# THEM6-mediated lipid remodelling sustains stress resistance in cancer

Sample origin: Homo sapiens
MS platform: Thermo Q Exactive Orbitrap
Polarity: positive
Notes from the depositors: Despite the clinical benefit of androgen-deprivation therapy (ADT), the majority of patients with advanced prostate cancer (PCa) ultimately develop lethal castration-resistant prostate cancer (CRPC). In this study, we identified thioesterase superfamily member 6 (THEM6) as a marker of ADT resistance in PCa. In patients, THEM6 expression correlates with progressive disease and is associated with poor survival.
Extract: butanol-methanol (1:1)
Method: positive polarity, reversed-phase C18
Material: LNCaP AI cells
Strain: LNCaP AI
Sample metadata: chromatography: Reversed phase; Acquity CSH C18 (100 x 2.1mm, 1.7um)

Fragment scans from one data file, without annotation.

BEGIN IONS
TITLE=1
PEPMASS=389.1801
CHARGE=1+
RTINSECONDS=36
54.9553 10
150.0146 10
176.0408 15
193.8498 10
214.0070 94
242.0010 18
271.9647 100
272.9682 18
273.9621 61
280.9600 11
END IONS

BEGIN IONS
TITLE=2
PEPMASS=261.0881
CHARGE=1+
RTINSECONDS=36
82.9450 6
104.1070 7
105.1105 2
134.0190 4
135.0030 20
135.0224 3
150.0139 5
198.9744 6
199.9785 8
220.0202 5
261.0897 100
END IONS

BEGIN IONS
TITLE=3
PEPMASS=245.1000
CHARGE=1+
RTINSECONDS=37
106.9509 4
108.9489 34
177.0250 20
186.9122 71
204.9223 6
245.0999 100
END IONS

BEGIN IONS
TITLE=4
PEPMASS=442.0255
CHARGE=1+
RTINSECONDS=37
374.0374 100
END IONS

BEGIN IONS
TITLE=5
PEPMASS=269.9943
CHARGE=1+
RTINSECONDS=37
134.0190 100
164.9300 5
202.8860 5
END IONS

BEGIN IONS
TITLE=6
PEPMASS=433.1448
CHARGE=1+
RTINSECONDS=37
104.1070 25
112.8960 14
158.9641 4
176.0415 6
198.9742 5
221.0192 27
228.9554 5
229.9800 16
280.0926 100
297.9684 14
374.0376 6
375.0400 13
433.1409 5
END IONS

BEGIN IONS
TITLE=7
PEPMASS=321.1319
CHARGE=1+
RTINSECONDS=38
72.0235 1
164.9307 2
198.2421 2
243.9849 2
260.8437 2
261.9933 2
262.8401 2
303.0911 2
321.1314 100
END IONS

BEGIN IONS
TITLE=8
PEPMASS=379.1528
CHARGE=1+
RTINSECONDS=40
106.9512 12
128.9397 7
174.9401 8
242.9266 10
379.1512 100
END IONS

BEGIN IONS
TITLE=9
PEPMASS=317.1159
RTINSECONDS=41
79.9990 7
93.8928 8
180.9038 87
193.8187 10
196.8780 100
202.8854 13
228.0386 13
245.8042 8
270.8736 13
311.1981 11
END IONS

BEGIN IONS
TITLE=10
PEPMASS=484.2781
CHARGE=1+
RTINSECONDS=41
84.0814 3
214.8484 2
280.0934 3
351.2393 9
484.2776 100
END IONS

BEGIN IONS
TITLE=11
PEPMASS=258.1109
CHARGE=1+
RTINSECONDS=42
104.1072 100
258.1104 40
END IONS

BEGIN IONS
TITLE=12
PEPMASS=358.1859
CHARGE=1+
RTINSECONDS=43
175.1190 7
184.0735 100
END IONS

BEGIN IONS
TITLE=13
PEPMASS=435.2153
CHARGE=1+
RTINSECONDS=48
87.9459 3
119.9921 2
368.1651 2
435.2148 100
END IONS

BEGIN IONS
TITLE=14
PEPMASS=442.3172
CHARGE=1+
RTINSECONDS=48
100.1105 16
100.4877 14
149.4362 18
169.4648 17
267.1226 65
285.1347 100
300.5430 17
END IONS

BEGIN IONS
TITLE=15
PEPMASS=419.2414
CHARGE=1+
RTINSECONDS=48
93.9375 1
201.9446 1
327.0614 1
419.2408 100
END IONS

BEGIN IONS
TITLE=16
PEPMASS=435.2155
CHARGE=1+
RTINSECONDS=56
209.9015 10
274.1395 11
418.2943 10
428.4200 10
435.2155 100
END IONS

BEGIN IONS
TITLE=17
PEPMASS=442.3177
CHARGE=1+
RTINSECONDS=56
51.9733 24
52.2793 26
62.8143 28
91.3740 100
117.6753 28
121.2219 28
378.8005 32
379.1245 34
423.5826 33
END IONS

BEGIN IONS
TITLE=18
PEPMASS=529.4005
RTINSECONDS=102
184.0735 100
END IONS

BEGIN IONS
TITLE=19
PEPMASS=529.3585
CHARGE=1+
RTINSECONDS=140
122.0714 100
408.2942 21
END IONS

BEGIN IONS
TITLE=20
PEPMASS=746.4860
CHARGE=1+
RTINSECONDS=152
66.0854 13
263.8898 15
321.1327 21
323.1847 21
377.1955 30
395.2079 21
417.6763 15
487.1970 100
505.2085 16
537.3170 18
543.2610 23
599.3229 24
718.7961 16
END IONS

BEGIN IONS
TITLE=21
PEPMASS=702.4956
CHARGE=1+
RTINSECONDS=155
57.8898 51
151.0617 100
233.9025 66
440.6525 72
521.6304 86
656.2197 74
END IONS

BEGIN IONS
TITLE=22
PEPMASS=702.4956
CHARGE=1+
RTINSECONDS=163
51.6260 13
54.4452 13
62.4393 13
65.7819 13
67.3743 16
75.7422 13
91.3673 100
98.1273 15
116.4973 16
309.2936 15
END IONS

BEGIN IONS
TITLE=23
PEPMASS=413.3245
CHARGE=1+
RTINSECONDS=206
81.0391 1
247.1076 1
413.3239 100
END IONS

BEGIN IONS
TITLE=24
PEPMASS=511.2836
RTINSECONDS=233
142.9388 100
END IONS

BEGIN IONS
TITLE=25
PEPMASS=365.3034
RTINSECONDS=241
64.0275 2
67.0799 2
120.1106 2
159.1676 2
159.1820 3
180.0079 3
203.0536 5
241.8825 2
266.8782 2
289.1153 3
365.3030 100
END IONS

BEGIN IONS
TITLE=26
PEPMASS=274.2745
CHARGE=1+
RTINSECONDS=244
196.9423 1
274.2745 100
END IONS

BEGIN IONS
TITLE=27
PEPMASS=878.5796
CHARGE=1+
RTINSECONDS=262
263.1212 21
273.8288 19
415.1760 100
471.2372 92
527.2977 91
563.2307 29
583.3630 23
675.3606 23
740.7403 21
END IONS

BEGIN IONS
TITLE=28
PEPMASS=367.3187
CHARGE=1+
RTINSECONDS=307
80.9637 2
81.0701 2
204.1767 3
272.2127 3
367.3185 100
END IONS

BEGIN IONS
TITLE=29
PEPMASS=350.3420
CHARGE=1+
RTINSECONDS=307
51.0732 1
111.1304 2
171.1203 11
333.2799 4
350.3424 100
END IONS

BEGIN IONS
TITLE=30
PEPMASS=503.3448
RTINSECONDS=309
66.8975 3
88.1118 2
98.1092 3
164.9303 17
188.8282 3
197.9101 3
203.9800 3
266.8788 14
284.8890 28
368.8257 12
386.8383 38
404.8489 19
457.3902 3
503.3452 100
END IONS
